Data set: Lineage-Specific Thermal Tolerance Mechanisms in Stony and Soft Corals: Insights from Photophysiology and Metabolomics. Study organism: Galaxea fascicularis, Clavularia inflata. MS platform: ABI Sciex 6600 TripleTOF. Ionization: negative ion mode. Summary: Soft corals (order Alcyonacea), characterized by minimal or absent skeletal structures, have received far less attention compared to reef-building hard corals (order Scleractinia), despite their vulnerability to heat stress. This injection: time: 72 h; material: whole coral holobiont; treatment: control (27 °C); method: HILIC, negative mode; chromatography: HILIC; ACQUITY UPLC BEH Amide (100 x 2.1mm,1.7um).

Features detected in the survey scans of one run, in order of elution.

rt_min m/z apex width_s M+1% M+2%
3.09 514.282 3.5e3 3 - -
3.09 1067.716 3.4e3 4 - -
3.09 226.029 3.2e3 3 - -
3.09 602.339 2.8e3 4 - -
3.11 190.053 2.9e4 3 10 -
3.11 195.004 2.5e4 3 - -
3.11 552.363 1.9e4 5 33 -
3.11 107.024 1.6e4 3 - -
3.11 687.504 1.5e4 3 37 -
3.11 506.323 1.3e4 4 - -
3.11 255.232 1.1e4 61 16 -
3.11 309.031 1.0e4 3 - -
3.11 276.994 7.5e3 3 - -
3.11 151.014 6.0e3 3 - -
3.11 283.263 5.8e3 8 - -
3.11 371.013 4.7e3 3 - -
3.11 526.293 4.3e3 4 - -
3.11 612.301 3.3e3 4 - -
3.11 171.138 2.3e3 100 - -
3.11 601.331 2.2e3 3 - -
3.11 288.054 2.0e3 3 - -
3.12 1049.678 1.6e4 4 - -
3.12 639.482 6.3e3 5 39 -
3.12 603.349 5.2e3 4 50 -
3.12 653.500 4.4e3 3 44 -
3.12 576.331 4.0e3 4 26 -
3.12 702.345 2.4e3 7 - -
3.12 431.232 2.1e3 9 - -
3.12 755.485 1.8e3 3 - -
3.13 710.406 2.4e4 4 52 26
3.13 712.333 2.1e4 4 32 12
3.13 726.385 1.9e4 4 - -
3.13 524.275 1.3e4 4 27 -
3.13 1039.684 8.2e3 4 44 34
3.13 551.380 5.9e3 4 - -
3.13 578.346 5.9e3 4 - -
3.13 537.329 5.1e3 4 - -
3.13 1025.636 4.3e3 3 - -
3.13 1136.832 4.0e3 3 - -
3.13 1168.825 3.7e3 3 - -
3.13 918.628 3.5e3 6 - -
3.13 655.353 3.5e3 3 - -
3.13 1182.870 3.3e3 3 - -
3.13 566.587 2.5e3 4 - -
3.13 276.061 2.5e3 3 - -
3.13 1151.888 2.2e3 3 - -
3.14 557.333 3.8e4 3 - -
3.14 571.389 3.5e4 3 - -
3.14 1077.779 3.0e4 3 56 23
3.14 696.356 2.7e4 4 47 -
3.14 636.350 1.7e4 4 - -
3.14 229.155 1.6e4 4 15 -
3.14 989.692 1.6e4 3 52 13
3.14 409.233 1.6e4 4 18 -
3.14 975.640 1.4e4 4 48 13
3.14 755.427 1.4e4 3 - -
3.14 650.398 1.3e4 4 37 -
3.14 160.024 1.3e4 3 - -
3.14 423.286 1.1e4 4 18 -
3.14 1061.713 9.5e3 3 64 -
3.14 413.275 9.5e3 11 22 -
3.14 1075.760 8.1e3 3 - -
3.14 552.582 7.6e3 4 32 -
3.14 671.473 6.5e3 4 40 -
3.14 391.080 6.1e3 6 - -
3.14 652.453 5.6e3 3 - -
3.14 638.401 5.6e3 3 - -
3.14 250.039 5.2e3 2 - -
3.14 141.016 4.0e3 6 - -
3.14 250.144 3.1e3 8 - -
3.14 1038.690 2.9e3 3 - -
3.14 449.299 2.1e3 3 - -
3.14 502.286 2.1e3 3 - -
3.15 552.331 2.9e4 3 - -
3.15 143.071 2.1e4 6 - -
3.15 741.374 1.7e4 3 43 -
3.15 138.055 1.3e4 4 - -
3.15 1047.732 1.1e4 3 48 -
3.15 443.285 1.0e4 9 25 -
3.15 239.092 8.9e3 6 13 -
3.15 609.167 8.8e3 5 21 35
3.15 573.192 7.0e3 4 - -
3.15 221.072 5.6e3 8 - -
3.15 493.094 5.5e3 3 - -
3.15 987.676 5.5e3 3 46 -
3.15 574.314 4.9e3 3 27 -
3.15 708.391 4.8e3 4 53 -
3.15 753.411 4.1e3 3 - -
3.15 973.693 4.1e3 4 - -
3.15 320.116 4.1e3 3 - -
3.15 560.300 4.0e3 3 - -
3.15 394.125 3.8e3 4 - -
3.15 157.123 3.8e3 117 - -
3.15 504.304 3.5e3 3 46 -
3.15 200.055 3.1e3 4 - -
3.15 120.045 2.9e3 4 - -
3.15 648.382 2.5e3 3 - -
3.16 492.344 3.6e4 5 24 -
3.16 727.393 3.1e4 5 36 12
3.16 667.284 2.8e4 6 35 40
3.16 562.306 7.7e3 5 30 -
3.16 1186.559 7.3e3 4 - -
3.16 142.032 6.9e3 4 - -
3.16 328.042 5.0e3 3 - -
3.16 331.020 4.7e3 3 - -
3.16 976.709 3.1e3 4 - -
3.16 639.301 2.9e3 3 - -
3.16 478.782 2.7e3 5 - -
3.16 636.190 2.3e3 4 - -
3.16 625.425 2.2e3 4 - -
3.17 999.529 2.8e4 5 54 18
3.17 1003.507 1.4e4 7 34 -
3.17 636.371 1.2e4 3 - -
3.17 243.135 7.8e3 3 - -
3.17 706.435 7.7e3 4 - -
3.17 358.198 4.5e3 4 - -
3.17 382.146 2.7e3 3 - -
3.17 674.312 2.4e3 8 - -
3.18 426.106 1.5e4 6 18 -
3.18 921.497 1.1e4 6 52 16
3.18 638.329 9.6e3 5 - -
3.18 959.643 9.2e3 4 - -
3.18 631.308 9.1e3 6 40 -
3.18 997.672 8.3e3 3 58 36
3.18 780.346 6.8e3 6 42 -
3.18 1179.707 6.7e3 3 - -
3.18 208.120 6.3e3 3 - -
3.18 1163.727 6.2e3 3 - -
3.18 421.271 6.0e3 6 21 -
3.18 658.334 5.2e3 6 47 46
3.18 477.259 4.3e3 3 - -
3.18 694.298 4.1e3 5 - -
3.18 881.469 3.6e3 7 58 -
3.18 764.370 3.5e3 4 64 -
3.18 344.219 3.3e3 6 - -
3.18 598.318 2.7e3 4 - -
3.18 129.019 2.2e3 11 - -
3.18 143.035 2.1e3 29 - -
3.19 526.347 3.8e4 4 - -
3.19 622.365 3.7e4 4 32 -
3.19 527.346 2.8e4 4 25 -
3.19 538.647 2.4e4 4 26 -
3.19 523.349 1.4e4 5 36 -
3.19 876.607 8.6e3 3 - -
3.19 377.246 7.3e3 4 - -
3.19 579.261 2.5e3 4 - -
3.20 395.256 3.5e4 4 22 -
3.20 430.091 1.0e4 4 21 -
3.20 464.848 7.6e3 4 35 -
3.20 624.421 6.3e3 6 - -
3.20 496.300 6.1e3 4 30 -
3.20 551.305 4.5e3 3 - -
3.21 538.349 2.8e4 4 30 -
3.21 452.276 2.2e4 4 26 -
3.21 945.667 1.6e4 4 60 -
3.21 919.651 1.2e4 3 56 -
3.21 526.312 9.2e3 2 - -
3.21 1055.733 9.1e3 8 - -
3.21 148.007 7.4e3 4 - -
3.21 159.092 7.2e3 4 - -
3.21 264.054 7.0e3 5 - -
3.21 422.190 7.0e3 3 20 -
3.21 694.304 4.0e3 7 42 -
3.21 364.187 3.0e3 4 - -
3.21 534.253 2.2e3 4 - -
3.21 684.427 2.2e3 3 - -
3.21 632.316 2.1e3 6 - -
3.21 449.243 1.9e3 4 - -
3.22 1002.504 2.8e4 8 - -
3.22 624.318 2.2e4 3 23 8
3.22 608.337 1.8e4 4 31 36
3.22 548.324 1.8e4 4 33 -
3.22 933.662 1.0e4 4 41 -
3.22 429.271 1.0e4 4 - -
3.22 461.243 7.8e3 4 35 -
3.22 484.312 7.2e3 4 20 -
3.22 564.294 3.9e3 4 - -
3.22 514.323 2.9e3 7 - -
3.22 690.333 2.5e3 3 - -
3.22 476.271 1.9e3 7 - -
3.23 143.071 2.5e4 4 8 -
3.23 300.038 1.8e4 3 - -
3.23 606.321 8.1e3 3 35 -
3.23 546.308 7.2e3 3 47 -
3.23 450.260 6.2e3 5 - -
3.23 161.045 6.1e3 39 - -
3.23 406.164 5.4e3 2 - -
3.23 463.249 5.0e3 6 - -
3.23 905.637 4.7e3 3 - -
3.23 706.314 4.0e3 4 - -
3.23 159.029 4.0e3 6 - -
3.23 903.619 2.9e3 3 - -
3.23 1084.542 2.2e3 4 61 -
3.23 625.225 1.9e3 4 - -
3.24 452.311 2.5e4 3 22 -
3.24 622.301 1.0e4 5 22 -
3.24 301.026 9.6e3 50 32 -
3.24 671.511 7.3e3 3 33 -
3.24 413.240 4.8e3 4 - -
3.24 225.063 4.3e3 3 - -
3.24 221.066 3.5e3 36 - -
3.24 226.996 3.2e3 9 - -
3.24 191.019 2.2e3 13 - -
3.24 955.503 2.1e3 9 53 -
3.25 468.271 8.7e3 4 20 -
3.25 242.051 3.6e3 23 - -
3.26 657.497 3.0e4 4 39 11
3.26 520.294 1.7e4 4 32 -
3.26 512.334 1.6e4 3 20 -
3.26 580.308 1.5e4 4 39 29
3.26 652.369 1.4e4 5 41 11
3.26 678.281 5.9e3 4 37 -
3.26 560.296 3.6e3 4 36 -
3.26 522.284 3.4e3 4 - -
3.26 436.907 3.1e3 4 - -
3.26 332.080 2.6e3 3 - -
3.26 123.902 2.1e3 37 - -
3.26 496.251 1.9e3 4 - -
3.27 596.286 2.1e4 4 34 14
3.27 265.147 1.4e4 36 - -
3.27 308.150 6.5e3 3 - -
3.27 536.269 4.9e3 4 - -
3.27 878.608 3.8e3 3 - -
3.27 662.305 2.6e3 5 - -
3.27 694.258 2.0e3 4 - -
3.28 306.119 5.6e3 5 - -
3.30 542.371 2.7e3 3 - -
3.30 233.154 2.4e3 90 - -
3.31 226.083 1.4e4 6 9 -
3.31 116.930 6.5e3 66 - -
3.31 311.038 3.2e3 4 - -
3.32 309.101 1.9e4 2 9 -
3.32 190.035 8.6e3 2 - -
3.32 219.175 3.4e3 79 - -
3.33 173.012 6.0e3 59 - -
3.34 785.397 7.8e3 4 41 12
3.34 725.375 5.8e3 8 50 15
3.35 339.119 2.3e3 3 - -
3.36 523.149 3.7e4 9 27 10
3.36 236.067 3.1e3 4 - -
3.36 173.044 2.1e3 3 - -
3.37 343.036 1.5e4 49 - -
3.37 229.181 7.2e3 3 16 -
3.37 327.069 3.1e3 3 - -
3.37 501.025 3.0e3 34 - -
3.37 417.295 2.9e3 5 23 -
3.37 227.067 2.3e3 3 - -
3.38 236.992 9.4e3 50 25 20
3.38 261.028 6.0e3 4 - -
3.38 180.033 2.4e3 6 - -
3.38 378.995 2.2e3 31 - -
3.38 465.150 2.2e3 4 - -
3.38 239.069 1.9e3 14 - -
3.39 745.365 1.9e3 8 - -
3.40 122.024 2.2e4 3 8 -
3.40 737.393 1.0e4 3 31 12
3.40 383.109 8.1e3 3 19 -
3.40 677.372 6.7e3 5 32 -
3.40 78.035 6.5e3 3 - -
3.40 280.014 5.3e3 3 - -
3.40 264.036 5.1e3 3 25 18
3.40 204.027 3.8e3 36 - -
3.40 237.993 3.2e3 25 - -
3.41 653.373 2.0e4 8 33 8
3.41 325.107 5.3e3 3 - -
3.41 248.016 2.7e3 9 - -
3.41 678.376 2.4e3 3 - -
3.41 302.088 2.3e3 4 - -
3.42 713.394 2.6e4 4 40 13
3.42 912.605 2.1e4 4 55 17
3.42 972.625 6.3e3 4 59 -
3.42 399.260 3.8e3 5 - -
3.42 689.348 3.7e3 5 34 38
3.42 168.033 2.4e3 3 - -
3.43 716.368 5.2e3 5 39 -
3.43 815.362 2.8e3 4 49 -
3.44 736.341 3.1e4 4 41 11
3.44 709.321 2.2e4 7 - -
3.44 711.377 1.5e4 4 36 -
3.44 755.334 7.1e3 4 45 -
3.44 711.322 6.3e3 7 47 -
3.44 108.020 4.4e3 6 - -
3.44 831.331 3.4e3 4 31 -
3.44 707.305 3.1e3 4 37 -
3.44 687.335 2.2e3 8 - -
3.44 245.151 2.0e3 4 - -
3.45 229.082 1.8e4 3 10 -
3.45 759.378 1.3e4 4 42 16
3.45 651.357 1.2e4 4 - -
3.45 699.359 1.1e4 4 39 12
3.45 672.408 9.7e3 4 - -
3.45 762.356 3.6e3 4 - -
3.45 771.311 2.1e3 8 35 -
3.45 512.334 2.1e3 3 26 -
3.47 243.044 2.5e4 3 - -
3.47 216.033 4.3e3 3 - -
3.47 202.070 2.6e3 3 - -
3.48 649.342 6.9e3 7 - -
3.49 304.048 1.4e4 4 13 7
3.49 241.082 7.1e3 3 - -
3.49 308.149 3.0e3 6 - -
3.49 214.071 2.9e3 4 - -
3.50 671.327 2.8e4 7 40 -
3.50 731.348 2.7e4 8 41 -
3.50 647.327 1.7e4 5 36 -
3.50 317.003 9.9e3 48 20 30
3.50 361.013 7.5e3 49 - -
3.50 345.035 5.7e3 49 - -
3.50 517.002 3.6e3 34 27 -
3.50 283.028 3.2e3 51 20 -
3.50 584.391 2.1e3 3 - -
3.50 241.118 2.0e3 5 - -
3.51 707.346 1.9e4 5 39 -
3.51 191.055 9.6e3 3 8 -
3.51 710.324 9.0e3 9 - -
3.51 514.322 6.0e3 4 35 -
3.51 685.359 5.6e3 4 - -
3.51 344.038 5.4e3 48 - -
3.51 625.341 3.6e3 4 35 -
3.51 303.024 3.3e3 48 - -
3.51 299.006 2.9e3 49 - -
3.51 683.304 2.8e3 4 - -
3.51 757.342 2.0e3 9 - -
3.51 459.014 1.9e3 30 - -
3.51 484.308 1.9e3 4 - -
3.52 375.994 2.4e3 48 - -
3.53 509.133 2.8e3 8 22 -
3.53 645.312 2.5e3 3 36 -
3.53 705.332 2.2e3 4 - -
3.53 349.151 2.1e3 8 - -
3.54 218.006 1.8e4 51 - -
3.54 485.260 1.6e4 5 27 -
3.54 652.366 8.3e3 5 - -
3.54 302.027 3.1e3 46 - -
3.55 394.161 9.9e3 4 18 -
3.55 231.061 9.0e3 4 9 -
3.55 196.028 7.4e3 3 - -
3.55 224.104 3.3e3 8 15 -
3.56 556.360 2.2e3 4 - -
3.57 578.379 3.1e3 3 - -
3.58 359.014 3.6e4 49 24 -
3.58 280.049 1.8e4 4 10 -
3.59 790.523 1.0e4 4 47 13
3.59 254.077 2.2e3 5 - -
3.60 301.092 7.5e3 5 13 -
3.60 157.035 3.7e3 49 - -
3.61 182.049 3.0e4 4 7 5
3.61 261.029 2.8e4 4 9 8
3.62 934.492 3.4e3 4 53 13
3.62 858.507 2.7e3 4 70 40
3.64 202.989 2.8e3 4 - -
3.64 774.491 1.9e3 4 45 -
3.65 150.042 3.9e3 5 - -
3.65 187.010 3.5e3 4 - -
3.66 312.075 5.5e3 4 14 -
3.66 136.076 5.4e3 4 11 -
3.67 129.019 1.8e4 4 6 -
3.67 174.016 8.2e3 4 - -
3.67 293.014 4.7e3 4 - -
3.67 99.009 2.5e3 4 - -
3.68 374.991 2.3e4 49 - -
3.68 238.039 4.4e3 3 - -
3.68 565.325 2.7e3 3 28 -
3.68 265.049 2.3e3 4 - -
3.68 474.992 1.9e3 31 - -
3.69 318.064 2.7e3 6 17 -
3.69 536.296 2.3e3 4 - -
3.69 670.267 2.3e3 10 29 -
3.70 557.329 2.4e4 5 30 6
3.70 705.332 1.4e4 7 38 -
3.70 687.321 9.2e3 7 31 -
3.70 324.066 2.1e3 8 - -
3.70 747.344 1.9e3 7 34 -
3.71 710.296 1.9e3 4 - -
3.74 229.130 2.5e4 4 13 -
3.74 280.049 1.8e4 4 13 8
3.74 643.287 7.1e3 4 37 -
3.74 645.302 4.8e3 3 30 -
3.74 155.093 2.8e3 3 - -
3.74 292.125 2.8e3 4 - -
3.74 261.124 2.2e3 4 - -
3.75 61.989 2.9e4 67 - -
3.75 508.265 2.6e3 3 - -
3.76 792.502 1.6e4 3 41 15
3.76 715.262 5.1e3 3 79 -
3.76 703.318 5.1e3 4 39 -
3.77 654.287 2.8e3 5 - -
3.77 768.328 1.9e3 7 - -
3.78 599.318 6.4e3 3 29 -
3.78 552.327 6.3e3 4 25 -
3.78 234.043 3.7e3 7 12 -
3.78 182.013 2.2e3 8 - -
3.78 1071.607 2.2e3 3 - -
3.78 385.245 1.9e3 6 - -
3.79 336.098 5.5e3 5 22 -
3.79 1131.627 3.3e3 3 57 93
3.79 1139.693 3.2e3 3 55 -
3.79 1079.670 2.0e3 4 - -
3.81 550.311 1.0e4 4 27 -
3.81 570.281 3.4e3 5 - -
